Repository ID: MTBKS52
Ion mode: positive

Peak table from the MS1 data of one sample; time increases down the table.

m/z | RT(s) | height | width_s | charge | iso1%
840.120 | 265 | 3.9e1 | 4 | - | -
1302.254 | 265 | 2.6e1 | 3 | - | -
219.097 | 265 | 5.6e1 | 3 | - | -
801.184 | 265 | 5.6e1 | 4 | 1 | 58
626.899 | 265 | 4.0e1 | 2 | - | -
1465.302 | 265 | 3.8e1 | 3 | - | -
785.190 | 266 | 4.0e1 | 2 | - | -
804.760 | 266 | 2.3e1 | 4 | - | -
177.054 | 266 | 2.1e1 | 5 | - | -
804.424 | 267 | 3.6e1 | 4 | - | -
186.956 | 267 | 3.0e1 | 6 | - | -
112.011 | 267 | 1.9e1 | 3 | - | -
248.977 | 267 | 1.7e1 | 4 | - | -
805.132 | 267 | 1.4e1 | 4 | - | -
209.082 | 268 | 2.4e1 | 4 | - | -
600.278 | 268 | 1.3e1 | 5 | - | -
736.750 | 269 | 5.0e1 | 5 | - | -
581.157 | 269 | 2.1e1 | 4 | - | -
111.020 | 269 | 4.0e1 | 13 | - | -
542.204 | 269 | 2.5e1 | 3 | - | -
611.156 | 270 | 5.0e1 | 15 | - | -
593.142 | 270 | 4.1e1 | 6 | - | -
536.225 | 270 | 3.9e1 | 2 | - | -
771.223 | 271 | 5.6e1 | 3 | - | -
577.147 | 271 | 5.3e1 | 6 | - | -
777.089 | 271 | 3.5e1 | 2 | - | -
173.131 | 271 | 2.4e1 | 2 | - | -
332.219 | 272 | 5.1e1 | 4 | - | -
626.167 | 272 | 4.2e1 | 3 | - | -
177.059 | 272 | 1.8e1 | 3 | - | -
597.168 | 272 | 3.0e1 | 5 | - | -
578.152 | 272 | 2.1e1 | 4 | - | -
211.098 | 272 | 1.4e1 | 5 | - | -
147.045 | 273 | 2.6e1 | 4 | - | -
130.967 | 274 | 4.8e1 | 16 | - | -
758.195 | 274 | 7.5e1 | 3 | - | -
111.018 | 274 | 3.7e1 | 11 | - | -
235.176 | 274 | 1.7e1 | 8 | - | -
302.208 | 275 | 5.3e1 | 3 | - | -
128.950 | 275 | 4.9e1 | 7 | - | -
316.220 | 275 | 3.2e1 | 3 | - | -
462.258 | 276 | 2.9e1 | 3 | - | -
112.016 | 276 | 1.3e1 | 5 | - | -
128.955 | 276 | 4.1e1 | 5 | - | -
461.757 | 277 | 3.0e1 | 4 | - | -
347.167 | 277 | 6.9e1 | 2 | - | -
363.140 | 277 | 3.9e1 | 3 | - | -
481.225 | 277 | 2.3e1 | 3 | - | -
102.090 | 277 | 1.5e1 | 14 | - | -
611.162 | 278 | 3.6e1 | 3 | - | -
193.085 | 279 | 3.9e1 | 4 | - | -
505.203 | 279 | 7.1e1 | 2 | - | -
137.059 | 280 | 5.6e1 | 3 | - | -
359.146 | 280 | 3.4e1 | 2 | - | -
623.139 | 280 | 1.5e1 | 3 | - | -
625.167 | 281 | 2.3e1 | 3 | - | -
522.206 | 281 | 2.1e1 | 3 | - | -
609.172 | 281 | 4.6e1 | 6 | - | -
615.043 | 281 | 2.6e1 | 3 | - | -
280.063 | 281 | 2.2e1 | 4 | - | -
303.053 | 282 | 4.0e1 | 4 | - | -
584.231 | 282 | 3.7e1 | 4 | - | -
754.255 | 283 | 3.6e1 | 2 | - | -
856.983 | 283 | 2.1e1 | 2 | - | -
515.138 | 283 | 1.9e1 | 3 | - | -
831.227 | 284 | 4.4e1 | 3 | - | -
544.053 | 284 | 3.6e1 | 3 | - | -
111.021 | 284 | 3.6e1 | 5 | - | -
186.955 | 284 | 2.4e1 | 5 | - | -
111.983 | 284 | 1.6e1 | 6 | - | -
102.090 | 284 | 1.5e1 | 14 | - | -
596.174 | 285 | 4.6e1 | 10 | - | -
344.251 | 285 | 5.7e1 | 2 | - | -
110.018 | 285 | 1.5e1 | 8 | - | -
113.964 | 286 | 6.2e1 | 42 | - | -
625.175 | 286 | 3.2e1 | 7 | - | -
141.960 | 286 | 4.7e1 | 13 | - | -
343.126 | 286 | 1.8e1 | 4 | - | -
478.109 | 286 | 1.7e1 | 2 | - | -
128.950 | 287 | 4.1e1 | 8 | - | -
155.001 | 287 | 1.4e1 | 5 | - | -
130.965 | 288 | 4.7e1 | 14 | - | -
758.346 | 289 | 3.0e1 | 4 | - | -
758.690 | 289 | 2.8e1 | 3 | - | -
207.063 | 290 | 6.2e1 | 5 | - | -
855.134 | 291 | 4.9e1 | 4 | - | -
374.998 | 291 | 3.9e1 | 4 | - | -
678.074 | 291 | 2.4e1 | 4 | - | -
679.074 | 291 | 2.2e1 | 4 | - | -
195.068 | 291 | 4.6e1 | 3 | - | -
816.206 | 291 | 1.6e1 | 2 | - | -
211.132 | 292 | 3.5e1 | 3 | - | -
565.150 | 292 | 2.6e1 | 5 | - | -
796.117 | 292 | 1.4e1 | 5 | - | -
1594.333 | 292 | 4.8e1 | 4 | - | -
1263.348 | 292 | 4.1e1 | 4 | - | -
1512.431 | 292 | 3.8e1 | 3 | - | -
770.202 | 293 | 5.8e1 | 3 | - | -
795.136 | 293 | 4.7e1 | 4 | - | -
797.663 | 293 | 4.4e1 | 3 | - | -
1543.422 | 293 | 3.9e1 | 3 | - | -
787.209 | 293 | 1.8e1 | 6 | - | -
1542.397 | 293 | 4.7e1 | 4 | - | -
809.160 | 293 | 3.6e1 | 2 | - | -
649.084 | 293 | 3.1e1 | 4 | - | -
1597.355 | 293 | 1.9e1 | 4 | - | -
793.199 | 294 | 5.5e1 | 6 | - | -
158.003 | 294 | 1.4e1 | 4 | - | -
578.144 | 294 | 4.6e1 | 5 | - | -
141.957 | 294 | 4.5e1 | 6 | - | -
401.169 | 294 | 2.8e1 | 5 | - | -
569.186 | 295 | 2.4e1 | 3 | - | -
102.090 | 295 | 1.7e1 | 4 | - | -
706.309 | 296 | 2.0e1 | 5 | - | -
565.159 | 296 | 1.7e1 | 6 | - | -
428.117 | 296 | 3.0e1 | 3 | - | -
219.100 | 297 | 2.3e1 | 4 | - | -
445.106 | 297 | 1.5e1 | 4 | - | -
567.175 | 298 | 6.9e1 | 3 | - | -
331.158 | 298 | 5.4e1 | 3 | - | -
115.963 | 298 | 1.4e1 | 11 | - | -
182.190 | 298 | 6.8e1 | 5 | - | -
624.270 | 299 | 3.7e1 | 8 | - | -
130.969 | 299 | 4.2e1 | 6 | - | -
803.224 | 301 | 1.8e1 | 5 | - | -
649.274 | 301 | 1.3e1 | 5 | - | -
510.230 | 301 | 5.9e1 | 5 | - | -
672.182 | 301 | 4.2e1 | 6 | - | -
189.088 | 301 | 3.9e1 | 3 | - | -
738.103 | 301 | 3.0e1 | 4 | - | -
851.257 | 301 | 1.6e1 | 4 | - | -
594.268 | 302 | 6.3e1 | 7 | - | -
493.130 | 302 | 5.1e1 | 3 | - | -
565.150 | 302 | 4.5e1 | 3 | - | -
734.139 | 302 | 2.6e1 | 3 | - | -
102.093 | 302 | 1.5e1 | 3 | - | -
331.085 | 303 | 4.1e1 | 4 | - | -
560.178 | 304 | 1.4e1 | 2 | - | -
509.128 | 305 | 4.9e1 | 2 | - | -
307.104 | 306 | 6.5e1 | 3 | - | -
127.039 | 306 | 2.6e1 | 4 | - | -
443.238 | 306 | 2.0e1 | 3 | - | -
102.090 | 306 | 1.7e1 | 6 | - | -
442.228 | 306 | 6.2e1 | 3 | - | -
163.059 | 306 | 3.6e1 | 3 | - | -
177.055 | 306 | 3.3e1 | 5 | - | -
553.258 | 307 | 1.9e1 | 4 | - | -
351.068 | 307 | 5.0e1 | 5 | - | -
817.198 | 307 | 1.5e1 | 5 | - | -
789.215 | 308 | 3.7e1 | 3 | - | -
551.171 | 308 | 3.5e1 | 3 | - | -
794.151 | 308 | 1.9e1 | 5 | - | -
318.024 | 308 | 1.8e1 | 4 | - | -
115.967 | 308 | 1.4e1 | 7 | - | -
393.211 | 309 | 3.9e1 | 2 | - | -
594.264 | 309 | 5.4e1 | 4 | - | -
655.187 | 310 | 6.0e1 | 6 | - | -
378.242 | 310 | 2.3e1 | 3 | - | -
110.019 | 310 | 1.7e1 | 6 | - | -
112.016 | 311 | 1.8e1 | 25 | - | -
550.248 | 312 | 2.3e1 | 4 | - | -
112.963 | 312 | 1.6e1 | 3 | - | -
283.156 | 312 | 2.5e1 | 3 | - | -
209.153 | 313 | 6.3e1 | 4 | - | -
785.196 | 313 | 2.6e1 | 4 | - | -
401.164 | 314 | 6.3e1 | 6 | - | -
105.033 | 314 | 3.4e1 | 3 | - | -
220.169 | 314 | 1.6e1 | 4 | - | -
761.252 | 315 | 2.8e1 | 3 | - | -
402.161 | 315 | 1.8e1 | 3 | - | -
581.143 | 315 | 1.3e1 | 10 | - | -
873.190 | 315 | 1.3e1 | 2 | - | -
891.187 | 315 | 6.7e1 | 3 | - | -
877.168 | 316 | 2.5e1 | 3 | - | -
844.167 | 316 | 1.5e1 | 3 | - | -
186.963 | 316 | 2.3e1 | 5 | - | -
550.246 | 317 | 1.8e1 | 3 | - | -
898.146 | 317 | 1.4e1 | 4 | - | -
1531.312 | 317 | 7.5e1 | 3 | 1 | 47
1241.393 | 317 | 4.4e1 | 4 | - | -
588.079 | 318 | 6.4e1 | 5 | 1 | 43
592.053 | 318 | 6.0e1 | 5 | 1 | 34
1530.313 | 318 | 4.9e1 | 4 | - | -
1041.185 | 318 | 4.1e1 | 3 | - | -
509.127 | 318 | 2.9e1 | 4 | - | -
1023.224 | 318 | 1.6e1 | 4 | - | -
330.071 | 318 | 3.9e1 | 3 | - | -
546.052 | 318 | 1.7e1 | 4 | - | -
469.050 | 319 | 3.0e1 | 6 | - | -
925.246 | 319 | 2.1e1 | 3 | - | -
102.092 | 320 | 2.0e1 | 7 | - | -
112.015 | 320 | 1.9e1 | 3 | - | -
772.214 | 320 | 1.4e1 | 6 | - | -
191.144 | 321 | 7.5e1 | 5 | - | -
133.102 | 321 | 6.8e1 | 2 | - | -
393.186 | 321 | 4.0e1 | 3 | - | -
209.153 | 321 | 2.4e1 | 3 | - | -
135.114 | 321 | 1.5e1 | 3 | - | -
149.132 | 322 | 4.2e1 | 2 | - | -
158.004 | 322 | 1.8e1 | 14 | - | -
